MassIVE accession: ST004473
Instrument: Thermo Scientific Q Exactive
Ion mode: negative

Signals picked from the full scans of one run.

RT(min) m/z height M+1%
8.40 537.665 2.7e5 62
8.47 164.006 5.6e5 10
8.49 143.108 3.7e5 -
8.50 163.992 2.4e5 -
8.50 164.154 2.0e5 -
8.51 106.041 5.6e5 -
8.52 116.051 3.6e5 -
8.53 225.065 2.0e5 -
8.54 114.936 4.8e5 -
8.54 164.152 2.7e5 11
8.55 164.140 7.2e5 -
8.55 164.006 5.9e5 -
8.55 130.136 2.3e5 -
8.55 141.072 2.3e5 -
8.55 163.990 2.8e5 -
8.55 261.041 2.0e5 -
8.56 140.963 2.6e5 -
8.56 147.045 1.6e6 -
8.56 525.665 4.5e5 -
8.56 285.086 4.4e5 14
8.57 158.061 3.0e5 -
8.59 526.167 2.1e5 -
8.61 260.060 4.5e5 -
8.61 164.153 3.3e5 -
8.61 164.138 9.3e5 -
8.61 126.905 6.6e5 -
8.61 141.070 2.7e5 -
8.62 130.134 5.8e5 -
8.62 246.075 1.5e6 12
8.62 164.004 9.3e5 10
8.62 130.040 6.4e5 -
8.63 222.030 2.8e5 -
8.63 166.076 2.7e5 17
8.64 140.965 2.2e5 -
8.64 164.139 9.7e5 10
8.65 200.048 2.2e5 -
8.65 130.133 6.9e5 -
8.66 130.039 9.0e5 -
8.66 340.034 4.0e5 -
8.66 248.054 1.9e5 -
8.67 126.905 6.6e5 -
8.67 204.064 3.9e5 -
8.68 165.069 3.2e5 -
8.68 140.963 2.7e5 -
8.69 116.973 4.8e5 -
8.70 130.135 1.3e6 -
8.70 131.035 1.1e6 -
8.70 249.049 1.9e5 -
8.71 130.041 1.0e6 -
8.71 130.144 4.3e5 -
8.72 114.936 5.1e5 -
8.72 130.133 7.5e5 -
8.72 115.076 4.6e5 -
8.73 130.030 4.4e5 -
8.74 126.905 6.3e5 -
8.74 524.657 3.0e5 45
8.75 87.009 6.8e5 -
8.75 501.665 2.5e5 -
8.75 171.139 2.5e5 -
8.76 126.905 6.8e5 -
8.78 130.134 1.3e6 -
8.79 115.077 5.0e5 10
8.80 130.144 5.8e5 -
8.81 130.041 1.4e6 -
8.82 130.145 5.8e5 -
8.82 126.905 6.3e5 -
8.82 117.019 5.9e5 -
8.83 114.936 5.8e5 -
8.83 130.031 6.5e5 -
8.84 130.038 3.8e5 -
8.85 131.035 6.7e5 -
8.86 242.078 4.1e5 -
8.87 265.075 3.3e5 -
8.87 130.041 1.6e6 -
8.88 164.152 1.9e5 -
8.88 126.905 6.7e5 -
8.90 87.009 7.2e5 -
8.90 114.936 5.5e5 -
8.91 115.077 5.0e5 -
8.91 293.176 2.0e5 -
8.96 130.144 9.2e5 -
8.96 131.035 5.0e5 -
8.97 119.017 1.3e6 5
8.97 215.129 6.4e5 -
8.97 126.905 6.2e5 -
8.98 101.061 3.4e5 -
8.98 130.030 9.7e5 7
8.98 106.041 2.6e5 -
8.98 87.045 2.3e5 -
8.99 87.009 6.8e5 -
9.00 199.170 2.5e5 -
9.00 214.070 2.3e5 -
9.01 130.145 1.0e6 -
9.01 128.036 6.3e5 -
9.01 261.182 3.2e5 -
9.01 377.123 1.9e5 -
9.03 190.109 2.4e5 -
9.04 170.080 5.2e5 -
9.04 132.094 4.0e5 -
9.04 106.041 2.6e5 -
9.04 119.017 1.4e6 -
9.04 179.038 1.1e6 7
9.04 188.046 3.2e5 -
9.05 114.936 5.2e5 -
9.05 73.029 4.5e5 -
9.05 116.973 5.2e5 -
9.06 114.936 5.6e5 -
9.07 119.017 1.3e6 -
9.07 126.905 6.2e5 -
9.07 130.144 1.0e6 7
9.07 213.094 3.1e5 -
9.08 226.075 8.1e5 -
9.08 306.050 6.8e5 -
9.08 87.009 6.7e5 -
9.08 283.164 5.2e5 15
9.09 119.017 1.3e6 -
9.09 130.030 9.7e5 7
9.10 130.146 3.6e5 -
9.11 119.947 4.2e5 -
9.11 141.069 2.8e5 -
9.11 131.138 2.0e5 -
9.12 201.113 7.1e5 -
9.12 114.936 5.8e5 -
9.12 115.077 4.4e5 -
9.12 119.947 3.9e5 -
9.14 223.798 2.0e5 -
9.15 73.029 4.1e5 -
9.15 308.045 2.8e5 -
9.15 119.017 1.2e6 -
9.16 130.030 9.4e5 -
9.16 87.009 6.6e5 -
9.17 119.017 1.2e6 -
9.17 73.029 4.1e5 -
9.18 126.905 5.6e5 -
9.18 131.035 3.1e5 -
9.20 130.145 8.3e5 -
9.21 87.009 6.8e5 -
9.21 126.905 6.1e5 -
9.22 130.031 7.9e5 -
9.22 114.936 6.6e5 -
9.22 116.935 2.8e5 -
9.23 101.061 3.1e5 -
9.23 141.071 3.1e5 -
9.23 140.962 3.0e5 -
9.24 73.029 4.6e5 -
9.26 126.905 6.0e5 -
9.27 116.935 2.9e5 -
9.28 140.964 3.2e5 -
9.30 130.030 7.8e5 -
9.30 130.133 6.2e5 -
9.30 73.029 4.1e5 -
9.30 116.935 3.2e5 -
9.33 128.036 1.6e6 -
9.33 116.935 3.3e5 -
9.33 140.964 3.3e5 -
9.33 103.040 2.7e5 -
9.34 130.136 1.6e6 -
9.35 73.029 3.9e5 -
9.36 101.061 2.9e5 -
9.37 116.973 5.1e5 -
9.37 87.009 6.8e5 -
9.38 179.038 8.4e5 -
9.38 140.964 3.4e5 -
9.40 130.029 5.9e5 -
9.41 140.965 2.8e5 -
9.42 119.017 9.9e5 -
9.42 141.071 3.6e5 -
9.42 103.040 2.7e5 -
9.45 130.144 7.5e5 7
9.45 126.905 5.4e5 -
9.45 124.984 3.2e5 -
9.46 148.044 1.3e6 -
9.47 179.038 8.4e5 -
9.47 140.963 3.8e5 -
9.47 116.935 3.4e5 -
9.49 119.017 9.8e5 -
9.50 126.905 5.3e5 -
9.53 103.040 3.3e5 -
9.54 130.031 6.5e5 -
9.54 136.863 5.3e5 -
9.54 130.146 5.3e5 -
9.54 141.071 3.7e5 -
9.54 288.077 4.4e5 14
9.54 143.991 2.3e5 -
9.56 130.145 7.6e5 -
9.56 141.071 3.6e5 -
9.56 283.078 2.3e5 -
9.56 146.046 2.0e5 -
9.57 134.865 1.2e6 -
9.58 140.964 3.8e5 -
9.59 116.935 3.7e5 -
9.60 127.898 7.5e5 -
9.62 130.145 5.1e5 -
9.63 106.041 2.8e5 -
9.63 119.017 7.2e5 -
9.64 130.031 5.2e5 -
9.65 130.029 3.9e5 -
9.66 130.042 6.1e5 -
9.70 126.905 4.0e5 -
9.71 119.017 7.6e5 -
9.71 140.965 3.7e5 -
9.71 130.135 1.1e6 -
9.72 87.009 6.6e5 -
9.72 130.042 3.9e5 -
9.72 141.071 3.6e5 -
9.73 131.035 2.2e5 -
9.74 126.905 3.7e5 -
9.75 140.963 3.6e5 -
9.75 130.143 1.9e5 -
9.77 130.135 8.1e5 -
9.77 236.971 3.5e5 -
9.78 234.976 8.8e5 -
9.79 130.040 8.5e5 -
9.80 75.009 9.8e5 -
9.81 130.134 7.2e5 -
9.81 130.041 6.8e5 -
9.82 223.020 4.5e5 -
9.82 130.029 2.2e5 -
9.85 130.144 2.3e5 -
9.86 201.026 7.2e5 -
9.86 299.006 2.6e5 -
9.86 115.004 2.1e5 -
9.86 130.136 5.9e5 -
9.86 140.964 3.5e5 -
9.86 230.047 3.0e5 -
9.91 360.072 4.3e5 11
9.92 129.039 2.0e5 -
9.93 337.045 1.5e6 -
9.93 231.124 5.2e5 13
9.94 174.992 1.4e6 4
9.95 181.010 3.3e5 -
9.96 322.069 6.3e5 -
9.96 98.967 4.1e5 -
9.97 90.971 3.4e5 -
9.97 299.092 2.5e5 -
9.97 132.982 5.9e5 -
9.97 319.095 2.5e5 -
9.98 201.113 7.2e5 12
9.98 259.074 4.8e5 10
9.98 142.996 4.2e5 -
9.98 221.046 3.5e5 -
9.98 217.108 1.3e6 11
9.98 187.073 6.3e5 8
9.98 213.041 5.7e5 11
9.98 231.099 3.3e5 -
9.98 199.098 2.9e5 -
9.98 243.124 2.8e5 -
9.98 227.093 1.9e5 -
9.99 153.019 5.0e5 -
9.99 105.019 3.5e5 -
9.99 197.082 3.0e5 -
9.99 241.072 2.5e5 -
10.00 127.040 5.1e5 -
10.00 199.061 4.4e5 -
10.00 116.035 4.0e5 -
10.00 261.098 2.3e5 -
10.00 207.030 2.2e5 -
10.00 169.087 2.1e5 -
10.00 187.098 1.6e6 9
10.00 127.077 1.2e6 9
10.00 265.083 9.7e5 13
10.00 157.051 9.1e5 9
10.00 229.072 6.3e5 -
10.00 229.108 5.1e5 -
10.00 245.103 4.5e5 13
10.00 173.057 4.0e5 -
10.00 287.114 3.8e5 -
10.00 197.009 3.5e5 -
10.00 247.119 3.3e5 -
10.00 275.078 2.7e5 -
10.00 219.088 2.7e5 -
10.00 196.025 2.6e5 -
10.00 247.083 2.4e5 -
10.00 290.071 2.2e5 23
10.00 292.061 1.9e5 -
10.00 275.114 1.9e5 -
10.01 187.025 1.5e6 9
10.01 171.066 1.4e6 9
10.01 231.088 1.2e6 12
10.01 217.072 1.2e6 10
10.01 216.099 1.2e6 10
10.01 203.056 1.1e6 -
10.01 215.056 1.0e6 9
10.01 196.062 9.8e5 11
10.01 215.093 9.2e5 -
10.01 189.077 8.0e5 9
10.01 213.077 6.1e5 11
10.01 243.051 6.0e5 10
10.01 259.082 6.0e5 -
10.01 99.045 5.4e5 -
10.01 227.056 5.1e5 12
10.01 259.119 4.7e5 12
10.01 243.088 4.5e5 14
10.01 257.067 4.1e5 -
10.01 245.067 3.9e5 -
10.01 241.012 3.6e5 -
10.01 257.103 3.6e5 -
10.01 306.041 3.3e5 -
10.01 233.103 2.9e5 -
10.01 221.067 2.8e5 -
10.01 125.025 2.8e5 -
10.01 203.093 2.7e5 -
10.01 309.040 2.6e5 -
10.01 518.102 2.5e5 23
10.01 320.056 2.3e5 -
10.01 289.093 2.1e5 -
10.01 271.119 2.1e5 -
10.01 227.068 2.0e5 -
10.01 159.030 1.0e6 8
10.01 201.077 1.0e6 10
10.01 129.056 7.0e5 -
10.01 199.969 4.9e5 -
10.01 157.014 4.8e5 -
10.01 304.061 4.3e5 -
10.01 303.109 3.3e5 -
10.01 279.095 3.3e5 -
10.01 185.082 3.2e5 -
10.01 271.083 2.9e5 -
10.01 235.083 2.4e5 -
10.01 200.020 2.2e5 -
10.01 219.051 2.0e5 -
10.01 181.014 2.0e5 -
10.02 231.051 4.4e5 -
10.02 143.035 3.0e5 -
10.02 233.067 2.4e5 -
10.02 135.030 1.4e6 -
10.03 178.072 2.4e5 -
10.03 224.024 1.2e6 7
10.03 165.040 1.2e6 6
10.03 273.098 1.1e6 13
10.03 362.103 8.1e5 14
10.03 217.036 6.9e5 -
10.03 254.982 4.3e5 -
10.04 152.986 6.4e5 -
10.04 130.041 3.2e5 -
10.04 228.088 3.0e5 -
10.04 350.110 2.6e5 -
10.05 100.986 2.8e5 -
10.07 115.077 6.9e5 -
10.07 72.993 3.4e5 -
10.08 94.030 1.9e5 -
10.10 184.025 1.2e6 9
10.10 205.072 3.7e5 -
10.11 140.035 1.3e6 8
10.11 106.041 4.5e5 -
10.11 101.061 3.4e5 -
10.11 220.029 3.3e5 -
10.11 360.087 2.3e5 -
10.12 96.046 9.6e5 7
10.12 113.061 4.2e5 -
10.12 182.010 1.9e5 -
10.14 187.061 8.9e5 -
10.14 229.992 7.5e5 -
10.14 166.996 6.2e5 6
10.15 175.061 1.0e6 -
10.16 147.018 4.1e5 -
10.16 71.014 4.8e5 -
10.16 144.959 4.8e5 -
10.16 179.988 2.1e5 -
10.17 175.025 2.5e5 -
10.17 150.040 5.5e5 -
10.18 123.962 3.4e5 -
10.18 292.011 2.4e5 -
10.19 290.089 1.9e5 -
10.19 124.053 5.9e5 -
10.19 145.071 4.4e5 -
10.19 180.145 2.5e5 -
10.20 253.087 6.8e5 -
10.22 125.011 1.2e6 -
10.22 164.000 2.9e5 -
10.22 249.022 1.3e6 4
10.22 271.004 1.2e6 -
10.23 206.011 6.1e5 -
10.23 79.957 5.6e5 -
10.23 125.007 4.4e5 -
10.23 179.989 3.9e5 -
10.24 126.012 3.5e5 -
10.24 125.004 2.2e5 -
10.24 207.990 2.0e5 -
10.24 145.069 2.2e5 -
10.24 219.176 1.9e5 -
10.26 181.966 2.0e5 -
10.26 106.041 5.7e5 -
10.26 327.064 3.2e5 14
10.27 123.964 4.0e5 -
10.27 208.985 1.1e6 -
10.27 93.035 2.2e5 -
10.28 163.040 3.5e5 -
10.29 87.045 5.4e5 -
10.30 130.041 2.0e5 -
10.31 302.046 3.6e5 -
10.32 262.070 1.0e6 -
10.32 301.130 2.4e5 -
10.33 235.954 2.5e5 -
10.33 383.123 2.2e5 -
10.33 119.050 1.9e5 -
10.34 179.038 8.8e5 -
10.34 106.041 5.4e5 -
10.34 202.049 5.2e5 -
10.35 116.111 3.8e5 -
